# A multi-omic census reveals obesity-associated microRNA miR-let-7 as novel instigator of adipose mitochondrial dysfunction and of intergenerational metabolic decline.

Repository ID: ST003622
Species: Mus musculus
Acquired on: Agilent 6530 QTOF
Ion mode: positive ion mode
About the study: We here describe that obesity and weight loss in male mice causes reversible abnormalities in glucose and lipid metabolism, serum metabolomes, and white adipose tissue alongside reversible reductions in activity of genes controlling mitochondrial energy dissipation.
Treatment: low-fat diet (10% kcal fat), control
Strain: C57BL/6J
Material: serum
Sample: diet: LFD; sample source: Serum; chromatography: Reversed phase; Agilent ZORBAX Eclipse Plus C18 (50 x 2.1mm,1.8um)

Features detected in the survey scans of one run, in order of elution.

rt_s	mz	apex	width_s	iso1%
125	593.134	7.4e2	2	-
125	200.002	3.3e3	3	-
125	149.019	3.2e3	4	-
125	185.042	2.9e3	4	-
125	105.055	2.3e3	2	-
125	262.014	1.2e3	3	-
125	121.519	8.5e2	2	-
125	273.158	8.0e2	3	-
126	233.060	3.3e3	3	-
126	241.027	2.7e3	4	-
126	189.010	1.4e3	4	-
126	216.045	1.3e3	5	-
126	247.049	1.2e3	2	-
126	337.110	1.1e3	3	-
126	445.078	1.1e3	3	-
126	241.154	1.1e3	7	-
126	116.068	9.6e2	3	-
126	147.110	9.4e2	9	-
126	194.119	8.0e2	4	-
126	188.051	1.3e3	4	-
126	92.517	7.8e2	3	-
126	311.051	1.2e3	3	-
126	225.003	1.0e3	3	-
126	419.315	9.0e2	13	-
126	441.296	8.3e2	9	-
127	153.065	3.9e3	3	-
127	122.964	1.2e3	17	-
127	83.060	2.4e3	4	-
128	289.072	1.5e3	3	-
128	156.055	9.5e2	3	-
128	243.096	4.3e3	3	-
128	158.963	3.1e3	26	-
128	154.971	1.0e3	7	-
129	559.151	1.5e3	2	-
129	116.071	1.3e3	6	-
129	408.148	1.3e3	4	-
129	241.022	9.9e2	2	-
129	307.046	4.3e3	3	19
129	404.129	1.6e3	3	-
129	60.046	1.4e3	6	-
129	110.016	1.1e3	6	-
129	139.965	1.0e3	21	-
129	122.962	1.0e3	4	-
129	151.035	8.9e2	6	-
129	367.151	7.7e2	3	-
129	224.997	7.6e2	8	-
129	172.957	2.1e3	65	-
129	389.132	9.0e2	3	-
129	130.044	8.9e2	3	-
129	129.066	8.0e2	4	-
130	154.967	1.1e3	4	-
130	200.001	7.5e2	2	-
130	145.048	2.1e3	50	-
131	42.035	2.0e3	2	-
131	142.959	9.0e2	14	-
131	234.133	8.6e2	5	-
131	223.988	8.1e2	3	-
131	268.102	9.2e2	3	-
131	109.075	8.5e2	16	-
131	144.059	7.5e2	5	-
131	123.057	7.2e2	11	-
131	90.007	7.1e2	6	-
132	164.074	3.6e3	4	-
132	146.073	8.6e2	3	-
132	130.046	1.0e3	9	-
132	194.116	9.4e2	5	-
133	326.087	1.4e3	3	-
133	124.086	9.0e2	9	-
134	153.065	3.2e3	3	-
134	136.050	2.4e3	11	-
134	149.019	2.3e3	3	-
134	216.045	1.3e3	4	-
134	103.039	1.1e3	4	-
134	189.006	1.0e3	5	-
134	69.034	7.4e2	4	-
135	188.050	1.2e3	4	-
135	168.065	8.9e2	3	-
135	181.989	8.2e2	8	-
135	199.999	7.7e2	4	-
136	240.122	1.7e3	3	-
136	159.066	1.2e3	5	-
136	85.029	1.1e3	4	-
136	147.074	1.1e3	4	-
136	219.261	8.6e2	4	-
136	154.972	1.0e3	2	-
136	222.081	3.7e3	3	-
136	90.010	8.0e2	9	-
137	125.986	4.4e3	114	-
137	154.968	1.0e3	5	-
137	183.988	9.8e2	10	-
137	186.077	7.0e2	4	-
138	178.121	1.2e3	18	-
138	159.002	1.1e3	3	-
138	129.056	9.0e2	2	-
139	117.090	1.1e3	4	-
139	135.102	2.8e3	2	-
139	203.054	1.1e3	4	-
139	157.084	2.4e3	3	-
139	370.159	1.5e3	4	-
139	419.313	7.2e2	5	-
140	243.134	1.1e3	3	-
140	204.122	1.5e3	12	-
140	180.990	1.1e3	13	-
140	186.077	8.8e2	7	-
140	184.982	7.4e2	3	-
141	221.092	3.3e3	3	-
141	222.098	9.3e2	3	-
141	464.081	8.7e2	5	-
141	184.061	1.5e3	3	-
141	151.037	9.1e2	4	-
141	144.101	9.1e2	3	-
141	162.113	7.6e2	4	-
142	60.045	2.4e3	4	-
142	274.127	2.3e3	4	-
142	68.994	9.1e2	2	-
143	189.007	1.6e3	3	-
143	152.023	1.1e3	2	-
143	188.050	3.1e3	4	-
143	83.060	1.6e3	4	-
143	224.998	1.5e3	5	-
143	199.999	1.4e3	5	-
143	186.073	1.1e3	2	-
143	129.014	8.3e2	3	-
143	59.057	8.0e2	5	-
143	203.054	1.8e3	7	-
143	127.037	1.6e3	4	-
143	156.048	1.3e3	5	-
143	221.090	1.0e3	2	-
143	225.054	9.5e2	3	-
143	245.001	7.0e2	2	-
144	216.045	2.7e3	4	-
144	241.023	1.7e3	3	-
144	266.026	1.2e3	4	-
144	262.012	9.4e2	3	-
144	158.078	8.8e2	3	-
144	158.082	8.2e2	3	-
144	136.050	2.8e3	13	-
144	924.014	1.6e3	69	-
144	175.017	1.4e3	4	-
145	124.084	9.1e2	3	-
145	262.163	1.1e3	3	-
145	174.958	9.0e2	2	-
145	128.068	8.5e2	9	-
146	178.122	1.0e3	14	-
146	160.077	1.2e3	3	-
146	195.998	8.3e2	3	-
147	224.131	9.9e2	3	-
147	90.509	9.8e2	22	-
147	146.076	8.2e2	10	-
147	110.012	1.2e3	7	-
147	101.079	1.1e3	11	-
147	186.073	8.5e2	3	-
147	959.963	7.9e2	15	-
147	124.087	1.1e3	15	-
147	194.116	1.1e3	6	-
147	181.989	8.3e2	9	-
148	116.976	1.3e3	5	-
148	81.938	1.3e3	9	-
148	230.102	8.6e2	4	-
148	142.960	1.2e3	9	-
148	98.078	9.1e2	4	-
149	156.044	1.9e3	7	-
149	158.964	3.1e3	9	-
149	259.128	2.4e3	3	-
149	241.155	1.6e3	4	-
149	174.953	8.5e2	7	-
150	315.999	2.7e3	3	-
150	152.026	8.3e2	5	-
150	240.036	8.8e2	3	-
150	113.962	7.0e2	7	-
150	146.073	9.9e2	3	-
151	83.061	1.7e3	4	-
151	139.963	1.3e3	2	-
151	180.991	9.9e2	4	-
151	183.987	9.7e2	4	-
151	194.119	9.6e2	3	-
151	59.060	8.7e2	5	-
151	64.081	8.0e2	7	-
151	131.070	1.4e3	4	-
152	469.105	1.2e3	3	-
152	224.128	9.7e2	6	-
152	197.995	7.0e2	3	-
153	258.095	3.8e3	4	-
153	119.071	3.3e3	3	-
153	103.039	2.7e3	4	-
153	209.040	1.7e3	3	-
153	218.995	1.7e3	2	-
153	87.044	1.5e3	3	-
153	116.976	1.4e3	23	-
153	183.101	1.1e3	3	-
153	147.066	3.2e3	3	-
153	196.153	9.8e2	4	-
154	133.088	2.1e3	2	-
154	205.016	8.7e2	3	-
154	212.090	6.9e2	2	-
154	235.048	2.1e3	2	-
154	45.034	1.6e3	3	-
154	90.008	9.8e2	10	-
154	190.056	7.8e2	2	-
154	95.027	1.4e3	2	-
154	110.013	1.1e3	4	-
155	227.053	1.1e3	3	-
155	115.077	7.5e2	2	-
156	223.990	1.5e3	44	-
156	127.037	8.1e2	15	-
156	116.070	7.6e2	13	-
156	257.968	7.5e2	11	-
156	169.047	2.2e3	3	-
157	130.968	9.1e2	4	-
157	230.099	1.3e3	2	-
157	68.993	1.0e3	5	-
157	159.965	8.7e2	3	-
157	180.993	7.6e2	2	-
157	249.143	1.5e3	5	-
158	140.068	2.9e3	6	-
158	110.010	1.3e3	4	-
158	203.053	8.5e2	1	-
159	147.077	7.3e2	3	-
159	136.050	1.5e3	4	-
159	154.968	1.4e3	16	-
159	113.961	7.2e2	3	-
159	159.002	1.1e3	3	-
159	186.072	7.5e2	5	-
159	123.058	7.1e2	8	-
160	156.044	1.7e3	5	-
160	178.120	1.0e3	9	-
160	224.132	7.6e2	5	-
160	224.128	9.2e2	9	-
160	959.961	7.2e2	6	-
160	90.009	6.9e2	3	-
160	159.969	8.1e2	7	-
160	140.963	7.6e2	9	-
161	61.039	2.3e3	5	-
161	142.961	1.1e3	13	-
161	174.955	7.3e2	6	-
161	181.987	8.7e2	12	-
161	113.963	6.9e2	9	-
161	130.008	3.1e3	115	-
161	144.062	9.0e2	2	-
162	203.053	7.7e2	12	-
162	61.065	2.4e3	4	-
162	110.013	1.5e3	3	-
162	154.970	1.3e3	6	-
163	85.083	7.7e2	2	-
163	42.035	4.1e3	7	-
163	239.023	7.6e2	6	-
163	149.987	6.9e2	9	-
163	418.123	9.3e2	8	-
163	199.086	8.6e2	2	-
163	224.123	8.1e2	4	-
163	201.001	7.5e2	6	-
163	178.210	7.4e2	2	-
164	121.140	3.9e3	3	-
164	115.056	1.3e3	3	-
164	102.089	9.9e2	11	-
164	193.098	9.8e2	4	-
164	105.068	7.8e2	1	-
164	183.988	1.0e3	15	-
164	142.056	9.7e2	5	-
164	159.068	9.0e2	3	-
164	174.958	8.6e2	3	-
165	290.161	2.3e3	6	21
165	221.093	1.4e3	6	-
165	924.022	1.3e3	3	-
165	277.025	8.2e2	3	-
165	180.991	1.1e3	11	-
165	417.118	3.5e3	7	-
165	98.984	2.1e3	23	-
165	159.065	8.0e2	2	-
165	383.203	7.0e2	5	-
166	142.964	9.7e2	3	-
166	198.001	8.5e2	8	-
166	186.076	7.5e2	9	-
167	154.968	1.5e3	11	-
167	419.318	7.3e2	3	-
167	159.967	8.9e2	6	-
167	230.100	7.7e2	4	-
167	174.954	7.2e2	8	-
168	140.965	9.9e2	3	-
168	943.991	1.3e3	62	-
168	102.125	7.7e2	6	-
168	139.964	1.3e3	16	-
168	194.117	1.1e3	37	-
169	158.962	3.7e3	53	-
169	156.049	8.2e2	2	-
169	419.321	7.1e2	2	-
169	207.986	1.2e3	21	-
169	96.960	7.1e2	4	-
169	61.064	6.9e2	4	-
170	128.069	7.7e2	9	-
170	89.007	7.6e2	8	-
170	148.095	1.0e3	4	-
170	179.990	3.8e3	65	-
170	110.013	1.7e3	21	-
170	59.061	7.2e2	5	-
171	159.002	1.1e3	4	-
171	103.038	9.8e2	17	-
171	167.013	2.0e3	82	-
171	151.094	1.3e3	5	-
171	257.970	7.5e2	5	-
171	127.041	7.0e2	8	-
171	156.046	1.4e3	6	-
171	90.508	1.2e3	32	-
171	184.985	9.5e2	15	-
172	123.056	7.3e2	2	-
172	151.035	1.2e3	29	-
173	122.963	1.7e3	40	-
173	204.120	8.2e2	4	-
173	149.984	7.4e2	3	-
174	245.150	7.5e2	6	-
174	84.960	1.2e3	15	-
174	184.988	7.0e2	4	-
175	181.987	9.2e2	19	-
175	82.024	8.1e2	2	-
175	227.996	4.1e3	3	-
175	87.044	2.4e3	4	-
175	212.021	1.1e3	2	-
175	204.125	8.2e2	3	-
175	144.052	7.3e2	6	-
175	203.012	1.7e3	3	-
175	117.055	1.1e3	3	-
175	223.106	1.1e3	4	-
175	203.051	1.1e3	4	-
175	133.051	9.5e2	4	-
176	173.078	1.4e3	8	-
176	106.513	8.8e2	3	-
176	142.055	7.3e2	3	-
176	201.074	4.0e3	3	-
176	99.045	1.9e3	4	-
176	119.088	7.0e2	19	-
177	257.966	9.1e2	3	-
177	130.966	9.8e2	22	-
177	186.076	9.3e2	7	-
177	145.047	1.6e3	23	-
177	127.038	7.9e2	11	-
178	154.971	1.2e3	2	-
178	184.984	1.2e3	3	-
178	113.963	7.6e2	14	-
178	207.987	9.8e2	10	-
178	81.521	4.0e3	44	-
178	156.045	1.7e3	3	-
178	182.080	9.1e2	2	-
179	152.026	8.0e2	3	-
179	146.072	9.8e2	10	-
179	139.966	1.4e3	20	-
179	159.003	1.2e3	4	-
179	159.966	9.1e2	3	-
179	418.192	7.1e2	2	-
180	959.962	9.7e2	19	-
180	279.137	8.2e2	2	-
180	140.961	7.9e2	7	-
180	89.009	7.2e2	4	-
181	207.985	1.2e3	18	-
181	82.024	7.0e2	6	-
181	183.986	8.6e2	2	-
181	88.509	8.4e2	8	-
182	116.976	1.3e3	11	-
182	109.076	1.1e3	16	-
182	199.096	8.9e2	5	-
182	279.133	8.5e2	2	-
182	153.040	3.4e3	4	-
182	142.960	1.3e3	19	-
182	183.989	1.2e3	2	-
182	99.042	7.3e2	4	-
183	307.065	1.4e3	4	-
183	228.044	8.1e2	4	-
183	142.053	7.7e2	5	-
183	253.027	1.7e3	3	-
183	348.164	1.0e3	3	-
183	419.314	9.4e2	18	-
183	184.986	9.1e2	7	-
183	123.056	1.1e3	3	-
184	136.050	2.1e3	11	-
184	223.993	1.0e3	2	-
184	279.131	7.5e2	3	-
184	128.071	7.1e2	2	-
184	131.930	9.8e2	24	-
184	197.999	8.6e2	3	-
185	195.997	8.8e2	4	-
185	140.963	8.8e2	2	-
185	83.061	2.1e3	12	-
185	156.046	2.1e3	3	-
185	183.986	1.2e3	3	-
186	97.969	3.0e3	88	-
186	124.086	1.3e3	34	-
186	223.989	1.3e3	7	-
186	199.092	7.7e2	7	-
187	152.025	8.2e2	10	-
187	140.965	7.7e2	5	-
187	110.014	1.2e3	6	-
187	61.040	1.6e3	7	-
187	159.000	1.3e3	2	-
188	110.010	1.6e3	10	-
188	183.989	1.1e3	5	-
188	116.976	1.5e3	44	-
188	144.035	8.6e2	3	-
188	173.077	1.0e3	11	-
188	257.968	8.6e2	13	-
189	159.967	7.7e2	8	-
189	197.996	8.8e2	8	-
